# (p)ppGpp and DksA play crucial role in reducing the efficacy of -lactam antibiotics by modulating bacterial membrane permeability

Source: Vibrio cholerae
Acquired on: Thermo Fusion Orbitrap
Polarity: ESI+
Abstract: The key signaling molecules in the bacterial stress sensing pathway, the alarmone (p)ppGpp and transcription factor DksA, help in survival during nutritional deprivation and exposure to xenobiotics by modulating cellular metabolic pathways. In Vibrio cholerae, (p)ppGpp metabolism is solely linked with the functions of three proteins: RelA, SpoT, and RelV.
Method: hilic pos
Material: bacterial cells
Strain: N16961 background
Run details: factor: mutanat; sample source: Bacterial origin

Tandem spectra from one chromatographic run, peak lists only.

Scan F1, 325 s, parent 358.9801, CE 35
| MZ | Relative |
| :-: | :-: |
| 358.981 | 82 |
| 229.973 | 25 |
| 150.004 | 14 |
| 149.995 | 12 |
| 149.980 | 12 |
| 149.972 | 14 |
| 116.053 | 100 |
| 112.896 | 22 |
| 97.051 | 14 |
| 88.022 | 50 |

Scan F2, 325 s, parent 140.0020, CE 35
| MZ | Relative |
| :-: | :-: |
| 134.990 | 86 |
| 103.862 | 100 |
| 69.034 | 92 |

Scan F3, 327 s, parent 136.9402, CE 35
| MZ | Relative |
| :-: | :-: |
| 121.013 | 62 |
| 119.036 | 100 |
| 81.070 | 98 |
| 63.924 | 71 |
| 57.073 | 59 |
| 55.989 | 65 |

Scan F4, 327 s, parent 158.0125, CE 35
| MZ | Relative |
| :-: | :-: |
| 152.853 | 23 |
| 134.922 | 20 |
| 58.065 | 100 |
| 55.930 | 21 |

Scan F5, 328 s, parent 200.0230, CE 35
| MZ | Relative |
| :-: | :-: |
| 194.193 | 27 |
| 159.178 | 31 |
| 150.009 | 33 |
| 150.002 | 38 |
| 149.994 | 53 |
| 149.979 | 29 |
| 149.971 | 27 |
| 116.986 | 36 |
| 115.883 | 31 |
| 114.098 | 33 |
| 98.976 | 92 |
| 76.928 | 89 |
| 74.097 | 100 |
| 58.006 | 30 |

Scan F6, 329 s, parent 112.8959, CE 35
| MZ | Relative |
| :-: | :-: |
| 112.896 | 100 |
| 91.127 | 21 |
| 62.080 | 24 |

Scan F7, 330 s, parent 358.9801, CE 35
| MZ | Relative |
| :-: | :-: |
| 358.981 | 60 |
| 338.360 | 14 |
| 311.346 | 13 |
| 229.974 | 35 |
| 216.801 | 15 |
| 173.014 | 14 |
| 116.053 | 100 |
| 112.896 | 18 |
| 88.022 | 56 |
| 56.018 | 11 |
| 53.927 | 12 |

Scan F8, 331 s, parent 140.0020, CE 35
| MZ | Relative |
| :-: | :-: |
| 117.620 | 78 |
| 113.753 | 87 |
| 78.488 | 76 |
| 69.034 | 100 |
| 53.429 | 90 |

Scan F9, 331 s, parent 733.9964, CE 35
| MZ | Relative |
| :-: | :-: |
| 358.946 | 83 |
| 241.264 | 75 |
| 112.896 | 100 |
| 75.886 | 68 |
| 74.905 | 69 |

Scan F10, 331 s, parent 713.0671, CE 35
| MZ | Relative |
| :-: | :-: |
| 703.290 | 100 |
| 553.395 | 89 |
| 286.898 | 88 |
| 184.983 | 100 |
| 112.896 | 90 |
| 50.993 | 96 |

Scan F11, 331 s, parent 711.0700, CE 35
| MZ | Relative |
| :-: | :-: |
| 561.644 | 82 |
| 412.069 | 98 |
| 174.020 | 89 |
| 138.040 | 82 |
| 112.896 | 100 |
| 87.105 | 78 |
| 85.985 | 76 |

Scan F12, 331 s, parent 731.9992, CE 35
| MZ | Relative |
| :-: | :-: |
| 617.218 | 59 |
| 328.979 | 48 |
| 327.099 | 57 |
| 321.366 | 51 |
| 313.289 | 51 |
| 281.053 | 46 |
| 178.160 | 56 |
| 138.850 | 56 |
| 137.956 | 51 |
| 121.136 | 45 |
| 112.896 | 100 |
| 86.990 | 48 |
| 76.889 | 45 |

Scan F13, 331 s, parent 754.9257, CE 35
| MZ | Relative |
| :-: | :-: |
| 429.772 | 85 |
| 348.421 | 93 |
| 318.818 | 95 |
| 290.760 | 84 |
| 151.098 | 87 |
| 119.919 | 91 |
| 112.896 | 100 |
| 74.980 | 88 |
| 66.044 | 87 |
| 56.076 | 77 |
| 56.039 | 82 |

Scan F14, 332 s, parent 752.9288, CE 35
| MZ | Relative |
| :-: | :-: |
| 739.616 | 51 |
| 520.653 | 57 |
| 510.435 | 54 |
| 386.311 | 51 |
| 305.978 | 51 |
| 269.024 | 46 |
| 114.893 | 83 |
| 112.896 | 100 |
| 76.950 | 49 |
| 57.065 | 45 |

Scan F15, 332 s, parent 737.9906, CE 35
| MZ | Relative |
| :-: | :-: |
| 222.921 | 32 |
| 149.994 | 52 |
| 149.977 | 43 |
| 149.969 | 44 |
| 115.995 | 36 |
| 114.893 | 34 |
| 112.896 | 100 |
| 101.103 | 37 |
| 95.858 | 32 |
| 92.084 | 36 |
| 69.051 | 41 |
| 50.940 | 37 |

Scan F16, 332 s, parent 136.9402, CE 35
| MZ | Relative |
| :-: | :-: |
| 119.036 | 100 |
| 111.000 | 60 |
| 95.086 | 87 |
| 91.055 | 70 |

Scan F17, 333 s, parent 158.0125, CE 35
| MZ | Relative |
| :-: | :-: |
| 148.116 | 43 |
| 136.058 | 53 |
| 99.085 | 57 |
| 72.997 | 43 |
| 72.081 | 45 |
| 58.065 | 100 |
| 56.984 | 46 |

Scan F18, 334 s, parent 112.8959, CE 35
| MZ | Relative |
| :-: | :-: |
| 112.896 | 100 |
| 105.060 | 42 |
| 79.998 | 37 |
| 67.936 | 40 |
| 65.965 | 43 |
| 65.015 | 39 |
| 52.951 | 42 |

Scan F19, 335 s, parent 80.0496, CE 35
| MZ | Relative |
| :-: | :-: |
| 80.050 | 100 |
| 53.039 | 8 |

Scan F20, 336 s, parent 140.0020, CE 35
| MZ | Relative |
| :-: | :-: |
| 130.679 | 62 |
| 129.574 | 66 |
| 128.329 | 66 |
| 107.169 | 68 |
| 98.985 | 100 |
| 72.393 | 67 |
| 63.958 | 61 |
| 63.669 | 56 |
| 52.346 | 62 |

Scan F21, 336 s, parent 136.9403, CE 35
| MZ | Relative |
| :-: | :-: |
| 133.167 | 51 |
| 119.036 | 100 |
| 81.070 | 91 |

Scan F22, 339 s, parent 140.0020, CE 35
| MZ | Relative |
| :-: | :-: |
| 134.096 | 50 |
| 98.985 | 100 |
| 92.054 | 44 |
| 87.011 | 59 |
| 69.034 | 98 |

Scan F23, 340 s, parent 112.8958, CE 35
| MZ | Relative |
| :-: | :-: |
| 112.896 | 100 |
| 62.998 | 31 |
| 59.041 | 35 |
| 55.027 | 36 |
| 50.907 | 32 |

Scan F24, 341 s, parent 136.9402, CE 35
| MZ | Relative |
| :-: | :-: |
| 119.036 | 100 |
| 118.022 | 43 |
| 81.070 | 88 |
| 57.901 | 38 |

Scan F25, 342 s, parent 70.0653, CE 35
| MZ | Relative |
| :-: | :-: |
| 70.065 | 100 |
| 67.705 | 30 |
| 63.972 | 28 |
| 56.854 | 29 |
| 55.421 | 27 |
| 51.776 | 30 |
| 50.497 | 27 |

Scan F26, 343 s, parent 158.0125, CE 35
| MZ | Relative |
| :-: | :-: |
| 153.249 | 23 |
| 148.360 | 24 |
| 129.227 | 24 |
| 98.157 | 24 |
| 87.845 | 24 |
| 73.537 | 21 |
| 70.065 | 100 |
| 54.087 | 24 |

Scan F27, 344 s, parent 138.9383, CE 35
| MZ | Relative |
| :-: | :-: |
| 137.159 | 33 |
| 136.034 | 30 |
| 121.040 | 53 |
| 69.034 | 100 |

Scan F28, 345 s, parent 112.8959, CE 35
| MZ | Relative |
| :-: | :-: |
| 112.896 | 100 |
| 102.948 | 28 |
| 95.024 | 27 |
| 76.960 | 29 |
| 60.015 | 25 |

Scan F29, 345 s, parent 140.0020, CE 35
| MZ | Relative |
| :-: | :-: |
| 124.959 | 74 |
| 116.987 | 73 |
| 69.034 | 100 |

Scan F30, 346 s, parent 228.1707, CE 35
| MZ | Relative |
| :-: | :-: |
| 228.172 | 100 |
| 129.103 | 76 |
| 112.896 | 39 |
| 100.076 | 91 |
| 81.107 | 12 |

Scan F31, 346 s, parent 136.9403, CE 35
| MZ | Relative |
| :-: | :-: |
| 119.036 | 100 |
| 115.905 | 55 |
| 98.964 | 53 |
| 95.953 | 53 |
| 95.049 | 54 |
| 78.112 | 68 |
| 74.036 | 51 |
| 65.971 | 54 |

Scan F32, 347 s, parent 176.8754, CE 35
| MZ | Relative |
| :-: | :-: |
| 176.876 | 100 |
| 165.131 | 24 |
| 125.143 | 26 |
| 118.086 | 57 |
| 117.078 | 29 |
| 113.138 | 25 |
| 74.060 | 56 |
| 62.073 | 24 |
| 55.967 | 23 |

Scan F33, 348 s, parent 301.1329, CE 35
| MZ | Relative |
| :-: | :-: |
| 301.134 | 77 |
| 257.931 | 48 |
| 99.092 | 100 |
| 94.930 | 84 |

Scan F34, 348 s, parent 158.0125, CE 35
| MZ | Relative |
| :-: | :-: |
| 137.096 | 100 |
| 96.042 | 67 |
| 67.055 | 87 |
| 58.065 | 92 |
| 56.047 | 78 |

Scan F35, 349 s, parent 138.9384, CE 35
| MZ | Relative |
| :-: | :-: |
| 121.040 | 48 |
| 105.885 | 30 |
| 94.930 | 45 |
| 93.045 | 48 |
| 73.020 | 29 |
| 69.034 | 100 |
| 67.924 | 36 |
| 55.906 | 35 |

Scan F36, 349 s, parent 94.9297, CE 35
| MZ | Relative |
| :-: | :-: |
| 77.048 | 53 |
| 54.010 | 56 |
| 53.998 | 100 |

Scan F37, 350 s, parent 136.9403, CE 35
| MZ | Relative |
| :-: | :-: |
| 95.029 | 50 |
| 90.070 | 50 |
| 81.070 | 100 |

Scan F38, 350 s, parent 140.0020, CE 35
| MZ | Relative |
| :-: | :-: |
| 81.696 | 97 |
| 80.904 | 100 |
| 68.016 | 93 |
| 65.335 | 87 |
| 57.472 | 89 |

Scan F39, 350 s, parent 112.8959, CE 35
| MZ | Relative |
| :-: | :-: |
| 112.896 | 100 |
| 102.889 | 44 |
| 70.066 | 51 |
| 64.915 | 40 |

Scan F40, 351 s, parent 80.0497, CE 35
| MZ | Relative |
| :-: | :-: |
| 80.050 | 100 |
| 53.039 | 8 |

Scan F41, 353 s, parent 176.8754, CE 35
| MZ | Relative |
| :-: | :-: |
| 176.876 | 100 |
| 118.087 | 94 |
| 114.078 | 37 |
| 53.025 | 36 |

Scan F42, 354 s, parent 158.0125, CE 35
| MZ | Relative |
| :-: | :-: |
| 142.934 | 100 |
| 138.036 | 98 |
| 107.018 | 84 |
| 74.967 | 91 |

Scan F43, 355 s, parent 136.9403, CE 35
| MZ | Relative |
| :-: | :-: |
| 119.036 | 100 |
| 76.042 | 38 |

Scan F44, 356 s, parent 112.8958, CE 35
| MZ | Relative |
| :-: | :-: |
| 112.896 | 100 |
| 70.052 | 53 |
| 66.761 | 60 |

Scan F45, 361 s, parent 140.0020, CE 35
| MZ | Relative |
| :-: | :-: |
| 118.465 | 68 |
| 104.610 | 69 |
| 98.407 | 56 |
| 95.152 | 56 |
| 82.411 | 62 |
| 81.045 | 100 |
| 79.542 | 55 |
| 61.798 | 56 |
| 57.449 | 56 |

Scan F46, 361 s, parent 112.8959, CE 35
| MZ | Relative |
| :-: | :-: |
| 112.896 | 100 |
| 96.906 | 33 |
| 94.938 | 32 |

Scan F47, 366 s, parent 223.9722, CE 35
| MZ | Relative |
| :-: | :-: |
| 223.973 | 100 |
| 151.952 | 69 |
| 139.119 | 77 |
| 72.990 | 67 |
| 59.920 | 98 |

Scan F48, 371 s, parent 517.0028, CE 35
| MZ | Relative |
| :-: | :-: |
| 458.032 | 5 |
| 381.081 | 59 |
| 274.321 | 4 |
| 248.102 | 4 |
| 209.812 | 4 |
| 174.887 | 100 |
| 136.062 | 4 |
| 131.153 | 4 |
| 100.035 | 4 |

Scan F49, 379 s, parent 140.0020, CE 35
| MZ | Relative |
| :-: | :-: |
| 98.985 | 100 |
| 95.991 | 8 |
| 69.034 | 12 |
| 67.941 | 8 |
| 60.023 | 9 |
| 59.052 | 9 |

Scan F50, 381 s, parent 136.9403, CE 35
| MZ | Relative |
| :-: | :-: |
| 119.036 | 100 |
| 92.025 | 43 |
| 81.070 | 49 |
| 78.962 | 29 |
| 66.060 | 28 |

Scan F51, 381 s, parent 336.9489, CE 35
| MZ | Relative |
| :-: | :-: |
| 336.950 | 95 |
| 318.939 | 42 |
| 294.743 | 38 |
| 195.844 | 28 |
| 174.896 | 88 |
| 156.886 | 50 |
| 141.919 | 26 |
| 104.113 | 26 |
| 103.076 | 100 |
| 102.116 | 32 |
| 96.132 | 28 |
| 88.082 | 26 |
| 85.102 | 35 |
| 71.086 | 35 |
| 59.049 | 66 |

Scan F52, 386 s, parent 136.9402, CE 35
| MZ | Relative |
| :-: | :-: |
| 119.036 | 100 |
| 110.035 | 62 |
| 95.086 | 50 |
| 81.070 | 84 |
| 80.046 | 44 |
| 77.947 | 42 |

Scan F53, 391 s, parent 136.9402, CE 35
| MZ | Relative |
| :-: | :-: |
| 125.947 | 31 |
| 125.941 | 41 |
| 119.036 | 100 |
| 81.070 | 46 |
| 66.971 | 33 |

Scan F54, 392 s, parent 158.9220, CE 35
| MZ | Relative |
| :-: | :-: |
| 154.243 | 51 |
| 146.031 | 54 |
| 141.689 | 55 |
| 114.387 | 58 |
| 104.246 | 49 |
| 96.198 | 58 |
| 81.451 | 50 |
| 72.081 | 76 |
| 72.056 | 100 |
| 71.389 | 51 |
| 60.408 | 50 |
| 56.157 | 57 |
| 52.458 | 64 |
| 51.114 | 47 |
| 50.869 | 54 |

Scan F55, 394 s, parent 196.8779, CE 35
| MZ | Relative |
| :-: | :-: |
| 196.879 | 100 |
| 128.980 | 39 |
| 121.056 | 40 |
| 88.919 | 43 |
| 70.992 | 40 |
| 52.987 | 36 |

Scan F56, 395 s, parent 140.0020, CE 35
| MZ | Relative |
| :-: | :-: |
| 125.299 | 59 |
| 116.206 | 66 |
| 109.195 | 55 |
| 102.273 | 62 |
| 69.034 | 100 |
| 63.850 | 61 |
| 52.088 | 60 |

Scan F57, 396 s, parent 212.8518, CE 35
| MZ | Relative |
| :-: | :-: |
| 212.853 | 100 |
| 184.953 | 17 |
| 100.059 | 14 |
| 94.930 | 24 |

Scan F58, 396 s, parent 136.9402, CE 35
| MZ | Relative |
| :-: | :-: |
| 119.036 | 100 |
| 94.041 | 60 |
| 82.970 | 37 |
| 81.070 | 61 |
| 63.095 | 36 |
| 54.996 | 37 |

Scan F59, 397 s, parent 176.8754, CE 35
| MZ | Relative |
| :-: | :-: |
| 176.876 | 100 |
| 170.267 | 29 |
| 132.468 | 27 |
| 112.792 | 27 |
| 86.138 | 28 |
| 81.606 | 26 |
| 80.243 | 27 |
| 75.531 | 31 |
| 66.375 | 33 |
| 65.434 | 29 |
| 60.818 | 28 |
| 56.585 | 28 |
| 52.994 | 28 |

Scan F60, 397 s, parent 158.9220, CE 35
| MZ | Relative |
| :-: | :-: |
| 118.119 | 57 |
| 84.940 | 54 |
| 72.081 | 100 |
| 72.045 | 63 |

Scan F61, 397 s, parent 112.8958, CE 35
| MZ | Relative |
| :-: | :-: |
| 112.896 | 100 |
| 95.024 | 62 |
| 70.066 | 93 |
| 50.961 | 71 |
| 50.929 | 59 |

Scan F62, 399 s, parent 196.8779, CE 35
| MZ | Relative |
| :-: | :-: |
| 196.878 | 100 |
| 71.077 | 33 |
| 65.067 | 35 |
| 50.958 | 34 |

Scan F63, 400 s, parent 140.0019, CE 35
| MZ | Relative |
| :-: | :-: |
| 80.100 | 95 |
| 60.935 | 84 |
| 53.083 | 87 |
| 50.025 | 100 |

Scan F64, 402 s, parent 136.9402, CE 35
| MZ | Relative |
| :-: | :-: |
| 125.061 | 26 |
| 119.036 | 100 |
| 106.077 | 32 |
| 95.086 | 32 |
| 81.070 | 53 |
| 54.897 | 29 |

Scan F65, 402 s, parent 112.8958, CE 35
| MZ | Relative |
| :-: | :-: |
| 100.894 | 95 |
| 72.907 | 90 |
| 52.984 | 100 |

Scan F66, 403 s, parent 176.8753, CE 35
| MZ | Relative |
| :-: | :-: |
| 176.876 | 100 |
| 173.547 | 49 |
| 156.840 | 33 |
| 154.241 | 38 |
| 147.229 | 34 |
| 125.678 | 29 |
| 112.723 | 36 |
| 105.841 | 34 |
| 93.496 | 31 |
| 88.545 | 30 |
| 79.866 | 28 |
| 70.129 | 28 |
| 59.390 | 28 |
| 57.561 | 33 |
| 57.560 | 32 |
| 56.565 | 29 |

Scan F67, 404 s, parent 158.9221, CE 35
| MZ | Relative |
| :-: | :-: |
| 143.156 | 87 |
| 122.179 | 98 |
| 111.364 | 90 |
| 92.414 | 88 |
| 79.780 | 100 |
| 76.926 | 97 |
| 69.392 | 89 |
| 61.709 | 91 |
| 56.491 | 80 |

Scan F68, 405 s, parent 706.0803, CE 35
| MZ | Relative |
| :-: | :-: |
| 438.466 | 8 |
| 423.984 | 100 |
| 377.025 | 10 |
| 359.018 | 39 |
| 250.094 | 11 |
| 228.907 | 29 |
| 216.249 | 8 |
| 202.816 | 8 |
| 192.849 | 8 |
| 174.897 | 17 |
| 156.886 | 88 |
| 95.922 | 8 |
| 59.958 | 7 |
| 52.007 | 8 |

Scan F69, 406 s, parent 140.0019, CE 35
| MZ | Relative |
| :-: | :-: |
| 125.217 | 76 |
| 96.840 | 100 |
| 64.440 | 75 |
| 56.212 | 85 |
| 53.695 | 77 |
| 52.622 | 96 |
| 52.188 | 82 |
| 51.341 | 81 |

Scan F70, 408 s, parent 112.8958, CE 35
| MZ | Relative |
| :-: | :-: |
| 92.149 | 100 |
| 91.219 | 85 |
| 80.696 | 100 |
| 75.407 | 78 |
| 70.980 | 74 |
| 66.202 | 73 |
| 61.320 | 85 |
| 54.907 | 76 |
| 52.301 | 80 |

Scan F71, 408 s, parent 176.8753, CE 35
| MZ | Relative |
| :-: | :-: |
| 176.876 | 100 |
| 162.201 | 19 |
| 136.062 | 28 |
| 135.966 | 19 |
| 98.084 | 17 |
| 92.024 | 22 |
| 60.937 | 19 |

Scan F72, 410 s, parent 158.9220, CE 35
| MZ | Relative |
| :-: | :-: |
| 150.005 | 87 |
| 149.998 | 66 |
| 149.981 | 83 |
| 124.880 | 67 |
| 102.858 | 65 |
| 72.929 | 58 |
| 72.045 | 100 |
| 67.054 | 60 |

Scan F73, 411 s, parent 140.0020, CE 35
| MZ | Relative |
| :-: | :-: |
| 134.919 | 74 |
| 133.948 | 86 |
| 114.011 | 69 |
| 69.034 | 100 |
| 61.989 | 73 |
| 52.978 | 69 |

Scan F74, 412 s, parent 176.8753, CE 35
| MZ | Relative |
| :-: | :-: |
| 176.876 | 100 |
| 174.861 | 15 |
| 77.920 | 14 |
| 70.906 | 16 |
